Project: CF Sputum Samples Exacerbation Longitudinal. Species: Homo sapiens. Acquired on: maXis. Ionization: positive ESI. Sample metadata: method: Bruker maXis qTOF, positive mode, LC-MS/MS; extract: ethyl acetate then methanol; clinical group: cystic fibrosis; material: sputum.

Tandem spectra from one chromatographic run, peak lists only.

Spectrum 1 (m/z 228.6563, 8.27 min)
95.0866 34
97.1018 32
112.9905 65
114.9238 25
122.1052 24
131.0037 100
149.0146 40
152.0584 34
157.1085 27
167.9768 18
184.1065 37
199.0643 39

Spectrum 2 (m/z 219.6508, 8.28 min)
95.0846 33
98.9758 30
100.9929 44
112.9917 60
121.0957 28
131.0027 100
132.0235 37
132.9949 26
135.0385 24
135.1125 36
149.0172 39
150.0161 26
166.9467 24
167.0212 29
168.0310 29
171.0371 28
174.0589 23
185.0474 32

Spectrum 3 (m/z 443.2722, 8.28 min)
109.1045 12
137.0184 9
149.0138 10
169.0593 11
184.0849 12
209.0738 10
238.9420 10
323.2278 51
324.2299 19
326.3430 9
339.2250 9
341.2390 100
342.2459 19
346.3607 11
359.2536 44
360.2155 12
360.2550 20
377.2570 12

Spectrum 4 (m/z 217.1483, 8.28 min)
97.9706 16
98.9754 29
100.9917 47
108.9964 19
112.9884 16
115.9609 8
131.0021 100
137.9612 25
140.1319 11
149.0139 85
153.1204 25
171.0916 20
181.9847 11
188.1438 16
199.1064 11
199.9948 18
217.1502 14

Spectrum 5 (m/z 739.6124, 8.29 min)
184.0760 50
185.0820 4
186.0810 4
255.9895 4
258.2617 4
328.9006 4
377.0965 4
381.3007 100
382.3079 22
383.3083 4
398.9022 4
416.7823 4
476.0995 6
490.1937 5
557.5003 4
591.3337 4
621.7096 4
682.4852 5

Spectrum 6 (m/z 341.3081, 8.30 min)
147.0473 25
162.9466 35
209.1572 38
218.9546 30
251.1219 41
259.0875 21
263.2396 53
264.1219 23
280.1781 30
299.0644 25
313.2079 29
321.2181 32
321.3683 36
322.2200 34
323.2119 11
324.3328 7
331.2291 24
339.2234 100

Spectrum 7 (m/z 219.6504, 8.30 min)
95.0827 59
98.9755 43
104.0241 58
109.0982 25
112.9947 43
130.9999 100
133.0339 48
135.1217 50
137.1326 40
149.0155 30
173.0076 46
173.0862 50
174.0668 41
176.1394 44
179.1234 42
181.9901 68
199.0587 27
213.0783 47

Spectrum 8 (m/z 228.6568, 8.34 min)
97.9923 54
98.9739 24
100.9917 25
102.9632 7
109.1045 31
112.9905 53
131.0023 100
144.9624 26
149.0104 46
150.0123 36
182.9310 29
184.0984 24
190.0404 21

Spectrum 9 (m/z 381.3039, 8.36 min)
98.9765 28
109.1003 30
112.9916 46
119.0089 32
121.0300 28
131.0042 80
149.0151 69
167.0238 47
223.0528 48
323.2312 50
324.2320 48
327.2316 35
341.2392 60
342.2463 33
345.2236 30
359.2567 33
360.2552 100
363.2550 37

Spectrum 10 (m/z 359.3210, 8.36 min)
85.1012 9
93.0693 12
95.0860 73
97.1029 28
99.1264 10
101.0777 11
107.0829 9
109.1021 100
111.1170 22
113.1386 9
123.1195 29
124.1238 10
127.1470 10
131.1104 16
137.1353 18
177.1683 10
341.2388 11
341.3087 9

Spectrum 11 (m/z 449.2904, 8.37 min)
90.9770 21
109.1024 24
138.0220 21
178.0038 25
197.0784 23
245.1281 28
277.2079 22
295.1914 28
301.1295 21
323.2296 22
329.2468 40
341.2441 30
345.2346 36
346.2459 27
360.2534 20
381.3001 100
382.2918 30
382.3474 28

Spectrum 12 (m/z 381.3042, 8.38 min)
112.0295 33
123.1167 24
131.0030 100
149.0159 32
151.0105 29
154.0107 25
223.0558 45
224.0580 29
231.0498 30
268.3042 28
323.2334 44
324.2330 57
327.2172 32
341.2426 28
342.2458 36
359.2518 57
360.2652 26
377.2684 25

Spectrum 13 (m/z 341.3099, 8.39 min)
93.0732 53
95.0870 52
103.0824 30
109.1018 100
111.1197 40
113.1323 34
113.9933 59
123.1167 43
124.1191 51
125.0966 44
131.0011 42
139.1090 31
157.9228 27
231.1254 22
254.9081 39
259.0491 18
267.2751 69
299.1711 35

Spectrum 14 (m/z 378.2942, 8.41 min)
95.0885 7
97.1058 8
112.0292 32
131.0044 12
149.0159 10
208.1450 12
223.0502 31
245.1624 100
246.1642 12
247.1533 8
323.2292 33
341.2402 34
341.3083 29
342.2491 9
342.3102 10
359.2506 16
360.2489 7
378.2957 23

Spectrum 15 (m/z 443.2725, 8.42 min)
98.9758 10
107.0088 13
163.0126 10
183.0713 10
223.9955 11
233.1540 10
299.6808 10
307.2071 10
323.2293 57
324.2345 19
326.0734 12
327.1812 10
341.2385 100
342.2426 25
359.2511 41
360.2519 24
363.2664 10
397.2583 10

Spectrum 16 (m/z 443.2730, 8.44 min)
105.0028 16
119.0110 14
244.0978 14
262.1945 15
288.8758 13
308.8907 12
316.3080 12
323.2307 43
324.2294 12
325.2377 15
339.2308 12
340.2286 16
341.2413 100
342.2429 43
352.8204 15
359.2471 35
369.7434 16
441.3511 19

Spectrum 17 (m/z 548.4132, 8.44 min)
138.1366 19
155.0151 20
184.0741 18
193.0931 20
221.1304 19
222.2356 20
277.0124 21
342.2432 18
376.3978 100
377.4106 23
378.4194 22
392.7807 25
394.4050 25
395.4151 30
471.2095 23
489.1412 17
545.3965 19
548.4059 17

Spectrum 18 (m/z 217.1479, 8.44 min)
112.9905 87
130.8257 15
131.0034 44
149.0184 100
149.0840 10
167.0264 33

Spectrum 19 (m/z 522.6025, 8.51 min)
158.9699 9
247.2484 12
247.9467 7
270.3127 7
324.1428 7
345.2097 10
345.8645 8
350.3835 13
351.3864 10
372.8842 9
388.2462 7
395.4872 10
406.9156 9
423.8573 7
432.7951 10
461.8130 7
472.8179 8
522.6026 100

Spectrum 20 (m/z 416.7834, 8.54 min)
135.0871 40
155.0697 40
179.9741 55
241.9664 37
285.2510 41
287.6830 45
319.2010 57
325.2187 45
339.2294 100
343.1978 60
344.2010 67
347.1982 41
361.2072 38
369.1581 46
370.8885 47
389.2547 42
414.2769 62
415.2520 44

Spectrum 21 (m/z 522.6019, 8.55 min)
97.0666 8
184.0764 8
220.9410 8
253.1444 12
272.9302 8
316.8710 9
339.2931 9
362.3756 8
368.3921 8
380.2800 10
384.9045 10
386.9924 12
439.2279 9
463.3754 9
505.3567 9
516.3093 7
520.4191 10
522.6057 100

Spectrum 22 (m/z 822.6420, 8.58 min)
184.0746 100
222.0161 15
354.2986 15
550.1706 17
683.2081 15
751.5787 18
756.5522 21
757.5468 26
759.5307 15
760.5592 15
764.6085 24
782.5809 22
783.5756 18
803.5088 18
818.6174 16
819.5983 22
819.6353 18
820.6336 21

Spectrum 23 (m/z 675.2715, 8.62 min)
184.1686 13
200.9567 13
246.1824 10
256.2666 10
301.2228 10
308.8977 12
314.2866 12
330.1831 13
336.9255 11
359.2304 11
407.1466 20
425.1653 21
491.8122 12
546.8287 12
561.5441 12
643.4374 13
653.3446 12
675.2716 100

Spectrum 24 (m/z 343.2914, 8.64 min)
97.1038 30
125.0076 23
140.9624 26
181.0865 28
184.0749 91
185.0691 35
225.0601 23
256.2698 17
264.2711 100
264.8404 10
265.2778 22
284.9553 16
294.8598 8
300.9258 19
305.3228 27
329.1569 18
341.2755 16

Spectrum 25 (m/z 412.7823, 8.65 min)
171.0083 21
178.0330 20
179.1047 20
180.9633 27
223.0314 21
281.1884 20
321.2178 26
338.1979 19
339.2201 100
362.7552 20
363.2664 21
371.2670 53
371.7694 82
372.2730 37
380.2739 47
380.9206 19
400.7766 22
401.2867 21

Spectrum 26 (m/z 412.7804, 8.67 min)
150.1296 22
151.0759 24
171.0083 23
189.0102 24
222.9096 23
252.1501 26
293.1842 24
321.2155 37
339.2241 67
357.2388 22
362.2630 33
371.2677 100
371.7646 49
372.2733 29
373.2582 24
380.7747 27
382.2618 24
410.4796 72

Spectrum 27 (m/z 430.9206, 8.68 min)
104.1054 32
119.0870 30
129.9848 34
158.9652 44
166.0530 50
167.0547 36
197.9763 32
226.9540 100
227.0799 40
243.0573 31
268.1086 44
301.2159 40
312.3104 36
339.2275 69
362.2468 36
404.7907 38
413.3076 42
429.2459 32

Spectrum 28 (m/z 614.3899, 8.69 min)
109.0338 22
125.1344 17
126.0556 68
127.0362 17
138.0557 89
144.0637 36
168.0681 100
186.0796 45
187.0780 29
204.0878 76
264.2716 53
282.2807 20
283.2747 19
366.1416 25
446.3135 17
502.5030 33
503.5065 21
520.5118 63

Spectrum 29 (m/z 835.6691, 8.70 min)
184.0822 50
207.9989 56
226.9540 50
371.2834 44
386.2802 51
389.7928 51
430.9218 60
492.4826 100
493.4737 72
600.5061 42
680.7758 40
692.6299 62
725.5455 41
770.6469 47
776.6135 68
777.6151 44
782.5709 65
816.6172 81

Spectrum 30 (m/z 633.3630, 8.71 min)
138.0563 32
158.9674 34
226.9610 44
273.0354 40
362.9289 34
365.1161 33
366.1501 28
367.1648 34
381.2042 29
402.6873 37
412.8870 29
427.3389 28
463.2255 30
547.2755 33
597.2965 33
598.4086 50
598.9173 40
633.3614 100

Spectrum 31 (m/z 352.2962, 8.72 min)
111.1197 8
122.9247 9
124.9964 17
168.0439 8
180.1797 8
184.0758 100
192.9624 10
200.9303 8
223.9151 9
248.0032 14
256.2650 10
257.2680 8
264.2730 88
265.2729 46
266.2756 10
281.0215 13
331.3124 12
350.1857 8

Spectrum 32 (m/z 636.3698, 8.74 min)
158.9695 54
159.0000 64
172.0613 67
186.0749 60
193.2002 59
204.0824 59
226.9572 100
228.9552 56
362.9333 66
366.1496 60
367.1686 53
422.1096 55
430.9222 86
451.8299 59
490.8240 51
503.8546 54
552.4697 55
616.3470 75

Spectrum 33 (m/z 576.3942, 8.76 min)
109.1003 44
186.0830 34
188.0974 42
193.0868 38
210.1197 46
273.1209 31
306.8967 53
308.9196 44
309.1286 31
339.2271 31
352.8578 35
357.2491 37
405.3114 33
432.8282 35
438.0817 31
463.8339 38
550.2920 43
576.3857 100

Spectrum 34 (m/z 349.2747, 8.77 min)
98.9877 20
125.0009 14
184.0752 100
256.2730 17
264.2692 50
265.1773 8
288.1490 22
300.8809 22
303.0389 21
344.1641 17

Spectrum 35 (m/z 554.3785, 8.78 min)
226.9466 23
288.9164 28
295.2016 23
366.3187 25
371.2642 36
375.2900 25
378.7679 28
397.2544 23
420.8144 25
435.2205 26
471.3391 21
476.7815 21
479.3445 27
488.1294 27
493.8047 30
533.2825 21
552.3481 28
554.3783 100

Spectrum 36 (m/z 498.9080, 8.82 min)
90.9846 54
140.9577 36
158.9667 100
165.0543 10
184.0741 46
226.9497 62
237.1059 46
300.8809 44
307.0780 39
318.2648 10
322.8632 66
343.0758 25
362.7583 43
362.8531 25
366.0217 22
464.8331 26
497.3579 37

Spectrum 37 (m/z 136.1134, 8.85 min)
104.0566 15
106.0659 37
120.0821 100
121.0889 100
121.1307 20
122.0964 14
123.0284 11
131.0535 9
134.0982 32
136.1156 68

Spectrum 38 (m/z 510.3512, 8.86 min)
239.9738 44
329.2430 37
331.1820 46
331.7690 44
342.7773 47
347.8809 40
359.2417 37
362.2695 54
371.2758 66
381.1926 37
391.2165 37
391.3306 40
398.8824 46
442.3659 49
463.2340 51
475.2965 47
508.5551 86
510.3520 100

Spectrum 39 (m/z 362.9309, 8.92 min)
141.1657 22
143.1828 8
158.9651 100
159.9652 6
160.9786 24
177.0042 16
203.0574 14
226.9504 15
283.8712 18
300.8938 48
301.2055 12
333.1370 14
341.2388 13
347.1649 21
359.2040 7
361.1567 13
361.1983 26
361.2702 22

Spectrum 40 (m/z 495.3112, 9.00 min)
123.0461 16
158.9646 40
163.0203 14
172.1161 12
200.9613 12
220.9440 11
242.9150 13
288.9265 14
293.9139 21
339.8286 12
382.3747 16
391.1693 12
405.8204 12
410.8756 13
414.2793 12
451.1406 13
478.5388 12
495.3071 100

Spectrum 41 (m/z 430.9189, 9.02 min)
123.0483 26
124.9964 20
129.0743 26
140.9577 43
158.9662 100
176.1499 31
198.0127 23
209.0767 30
214.9446 21
226.9554 24
229.0786 22
311.2969 21
321.2114 29
322.8972 31
345.2209 26
369.2079 25
389.2233 23
429.2954 18

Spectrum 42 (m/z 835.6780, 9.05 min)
125.0076 16
184.0758 100
208.0005 17
217.1074 42
362.9283 18
380.3304 16
575.5189 16
609.2725 17
644.3061 16
707.2142 19
747.4992 29
768.4883 16
774.5120 21
776.6035 27
777.6047 16
778.6143 22
796.6187 19
835.6835 61

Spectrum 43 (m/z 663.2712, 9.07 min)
226.9543 16
336.9328 15
399.0652 15
415.0939 17
509.1963 15
563.7866 20
565.2504 43
566.2561 35
568.8684 15
598.7956 15
621.3116 100
622.3284 52
622.7486 18
640.8101 18
643.3001 65
660.2815 24
661.2751 25
663.2758 18

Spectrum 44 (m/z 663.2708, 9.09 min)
277.1417 47
277.1781 36
312.6939 54
335.1743 42
357.3582 41
437.8901 39
458.8924 47
461.9029 35
478.8697 42
565.2567 65
568.2325 41
571.7961 41
614.5253 35
621.3177 100
622.3141 51
643.2992 69
644.3095 61
661.2698 52

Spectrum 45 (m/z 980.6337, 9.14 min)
176.0602 29
226.9540 49
270.9905 29
360.3345 31
361.3162 35
434.9549 33
522.6188 27
602.8591 29
643.3026 94
644.3059 100
645.3033 34
725.5485 57
747.5250 32
778.5676 30
829.7202 27
848.6587 31
872.6721 29
872.8131 32

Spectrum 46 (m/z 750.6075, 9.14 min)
104.1074 6
120.9665 6
175.1560 7
184.0758 85
185.0758 17
226.9506 11
361.2762 14
361.3875 6
390.2745 7
413.2714 100
414.2686 21
415.2722 9
416.2714 6
703.4994 8
704.4891 11
707.2249 7
747.5120 11
748.6382 17

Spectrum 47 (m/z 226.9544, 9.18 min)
107.0603 50
116.9703 15
128.1444 31
128.9613 34
130.0756 22
138.0875 47
139.0574 48
141.0712 61
142.9210 19
166.0735 100
167.1448 30
182.0787 35
183.0953 49
185.1097 40
198.1164 49
209.1170 58
210.1197 52

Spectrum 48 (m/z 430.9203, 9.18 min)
90.9770 100
123.1145 54
132.1402 5
158.9664 92
197.0792 38
226.9500 81
282.8896 41
300.8913 50
302.9038 33
309.2861 30
312.2964 40
320.8976 51
327.2245 29
364.3255 38
429.3186 48

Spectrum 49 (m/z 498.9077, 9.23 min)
155.0672 6
158.9676 100
172.1214 28
191.1064 17
226.9542 76
235.1365 15
240.9150 20
263.1266 17
269.9366 13
278.9137 17
282.8763 22
302.8900 16
322.8650 18
361.2475 13
363.1754 14
459.3529 12
479.0614 29
496.8388 17

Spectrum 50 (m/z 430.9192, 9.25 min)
90.9751 15
125.1344 15
158.9660 100
161.0140 19
171.0656 17
187.1515 19
207.0643 15
226.9571 45
233.1449 13
240.8841 12
253.1033 12
301.2470 6
312.3034 15
339.2309 15
343.1975 14
406.1653 11
429.2542 19
429.3196 23

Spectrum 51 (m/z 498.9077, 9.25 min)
140.9601 4
158.9653 100
159.0402 7
173.1176 15
181.0838 12
191.0238 9
226.9523 50
228.9582 11
265.1093 14
274.2568 5
284.2872 14
296.8555 13
298.1222 17
298.9302 12
338.1760 10
457.3972 6
497.2071 12
497.3297 15

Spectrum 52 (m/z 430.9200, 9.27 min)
90.9827 24
158.9644 100
161.8105 23
171.0681 31
197.0757 17
226.9513 59
243.9518 27
300.9056 31
301.1434 14
313.2009 25
321.2114 13
331.2327 13
331.2726 21
332.2187 20
375.2515 30
400.8284 26

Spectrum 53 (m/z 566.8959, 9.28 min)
135.0015 16
158.9667 51
226.9546 100
227.9524 33
237.1121 10
240.9305 25
246.8992 23
256.9074 18
284.3174 23
294.9453 36
362.8645 15
362.9176 12
363.1489 14
390.8623 13
496.3643 15
564.3602 16
565.3234 21
565.3565 12

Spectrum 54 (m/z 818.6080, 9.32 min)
128.0589 13
184.0754 100
185.0815 30
226.9630 13
502.8901 14
632.3043 14
635.5212 17
729.7842 13
757.5234 20
759.5377 46
760.5493 15
762.5525 14
797.5627 13
808.6055 16
814.6324 14
816.5941 16
816.6355 17
818.6010 29

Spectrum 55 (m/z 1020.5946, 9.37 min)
226.9581 16
237.1060 12
341.1249 14
414.2672 14
465.2495 18
518.4778 12
680.9733 14
808.6208 16
871.7610 16
882.5710 13
883.1565 14
884.6179 100
885.6221 84
886.6297 33
887.6205 12
906.5946 15
934.5574 13
974.5902 16

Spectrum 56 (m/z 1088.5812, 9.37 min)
345.1543 23
473.0950 29
768.6042 24
794.6203 31
795.6024 21
818.6077 22
856.6959 27
884.6189 100
885.6244 65
906.5745 58
907.5743 30
907.7276 22
915.2381 28
952.5734 35
981.5673 27
997.5817 22
1000.2046 31
1034.6733 26

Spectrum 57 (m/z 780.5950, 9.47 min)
93.0809 26
146.9863 22
161.1353 20
184.0771 100
185.9148 20
200.9501 25
226.9537 24
361.2797 53
362.2860 33
389.3068 24
420.3209 35
721.4694 23
723.5022 26
724.4879 24
734.5447 22
746.5025 21
777.5750 24
780.5881 27

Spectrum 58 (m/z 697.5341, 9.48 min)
123.0461 18
146.9849 15
200.9582 17
226.9530 13
237.1520 18
270.9752 13
357.1588 14
425.2557 13
494.1454 16
500.4786 15
508.3049 13
514.4677 65
515.4661 21
533.8296 17
638.4570 100
639.4597 48
640.4583 29
697.5388 49

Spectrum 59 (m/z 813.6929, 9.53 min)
158.9650 6
184.0759 100
185.0758 6
208.0002 50
339.2881 4
366.1588 4
404.9269 4
605.5564 5
607.7507 4
621.7842 4
627.5263 6
629.5591 4
630.5509 4
750.5064 5
757.4924 4
781.5359 4
810.6024 6
813.6949 5

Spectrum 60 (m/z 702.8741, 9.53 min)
184.0770 63
185.0761 12
226.9532 100
227.9663 11
250.1264 8
267.1255 9
294.9420 13
321.9216 9
362.9301 38
390.2802 9
430.9169 9
501.1066 9
516.4542 10
538.5162 8
545.2941 10
548.8271 12
563.5459 8
641.4955 11

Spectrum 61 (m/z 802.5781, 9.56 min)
183.9823 9
184.0760 100
185.0772 20
187.1488 8
195.0053 9
226.9548 17
361.2811 12
443.2706 9
588.7717 9
591.5856 9
596.7520 8
603.5338 8
645.7366 8
714.4199 10
759.5359 15
798.6719 9
800.6600 18
802.5858 11

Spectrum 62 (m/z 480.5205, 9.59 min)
123.0417 10
165.1618 15
171.0083 11
200.9473 9
218.9399 11
230.9228 12
232.9232 13
313.3524 12
365.1884 14
371.1685 10
413.2618 8
421.8194 16
435.2289 13
441.2909 8
472.8397 8
478.2599 15
478.5432 7
480.5211 100

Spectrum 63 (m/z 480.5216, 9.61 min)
162.9492 12
228.2421 8
229.2323 14
230.9319 8
240.9303 15
242.2823 14
251.0936 16
256.2731 13
264.2804 15
289.1736 19
306.8619 12
323.1690 12
344.8623 12
424.4681 15
432.8614 13
441.2365 10
478.5367 19
480.5186 100

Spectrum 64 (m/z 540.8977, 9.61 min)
107.9662 29
129.9894 21
133.0868 23
168.1497 30
200.9568 100
202.9932 33
247.1358 22
265.9622 24
284.3006 25
305.9561 23
347.2317 25
407.1406 24
462.8187 28
479.5276 28
502.4975 26
521.6093 24
537.5895 23
538.6304 37

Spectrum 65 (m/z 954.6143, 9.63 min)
101.0677 32
146.9871 48
219.0754 29
226.9562 30
499.9178 27
502.8847 27
529.1818 31
625.8552 27
717.7430 33
748.5212 27
768.6042 30
792.2379 31
808.5942 29
815.1267 33
816.5710 28
837.1549 40
886.6515 100
950.5042 30

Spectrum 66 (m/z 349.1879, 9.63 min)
193.0897 41
238.1030 42
241.2859 26
305.1212 53
349.1899 100

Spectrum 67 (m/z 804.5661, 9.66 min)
158.9775 27
164.0092 59
184.0751 100
226.9563 61
289.1736 27
361.2819 80
369.2041 29
390.8584 29
446.3430 29
542.8199 27
621.4943 50
625.5275 29
661.5809 32
741.5518 28
749.5275 54
796.6132 35
802.5844 38
804.5724 59

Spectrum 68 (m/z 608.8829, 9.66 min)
90.9770 19
129.9872 20
130.9920 18
159.9753 18
200.9524 100
201.9642 19
211.0988 17
221.0831 21
226.9533 21
230.9349 19
270.9906 21
282.3148 23
336.9279 19
379.9308 24
396.3347 24
406.9200 19
480.8297 22
605.3945 17

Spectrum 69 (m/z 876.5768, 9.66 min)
158.9650 26
184.0758 72
226.9502 26
399.2164 33
442.2907 25
476.9381 25
629.9045 27
735.7372 27
738.5446 26
739.5662 30
746.8995 26
751.5298 26
808.5801 100
809.5814 44
809.6203 25
810.6028 30
815.5836 32
874.6644 41

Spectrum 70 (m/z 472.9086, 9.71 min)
129.9887 74
135.0062 98
151.0735 34
158.9654 52
188.0374 46
198.9605 39
200.9546 100
202.9638 38
226.9504 36
270.9742 22
301.1469 35
305.9701 36
330.8888 29
357.8550 31
362.8797 43
374.9586 27
471.3654 76
471.4083 25

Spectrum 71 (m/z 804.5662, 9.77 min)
158.9636 58
164.0077 70
174.9528 43
184.0768 88
185.1422 34
361.2784 60
398.9142 43
447.3359 39
472.9196 38
498.8993 45
514.9357 38
625.5208 36
674.8123 42
745.4810 46
749.5278 62
759.5413 100
802.5778 68
804.5620 98

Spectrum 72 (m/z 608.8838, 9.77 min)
130.1619 30
158.9684 21
167.8660 28
177.1181 32
200.9553 83
226.9494 48
265.9698 27
270.9854 67
336.9288 100
337.9894 24
404.9239 68
405.9198 36
416.8840 24
472.9110 21
516.8477 21
575.3328 21
576.8948 28
603.3382 31

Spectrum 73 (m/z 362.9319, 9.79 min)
90.9770 19
93.0732 17
158.9667 100
160.9686 14
194.1170 15
215.0468 10
226.9560 16
232.0826 20
262.1365 16
268.2977 10
282.8830 10
283.8713 14
306.0188 13
345.2098 20

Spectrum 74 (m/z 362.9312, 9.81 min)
90.9752 36
91.9840 27
100.0758 21
114.1294 35
147.0040 27
158.9681 100
219.0578 25
225.1408 21
226.9534 18
231.0710 18
300.8871 30
344.2343 28
361.2097 24
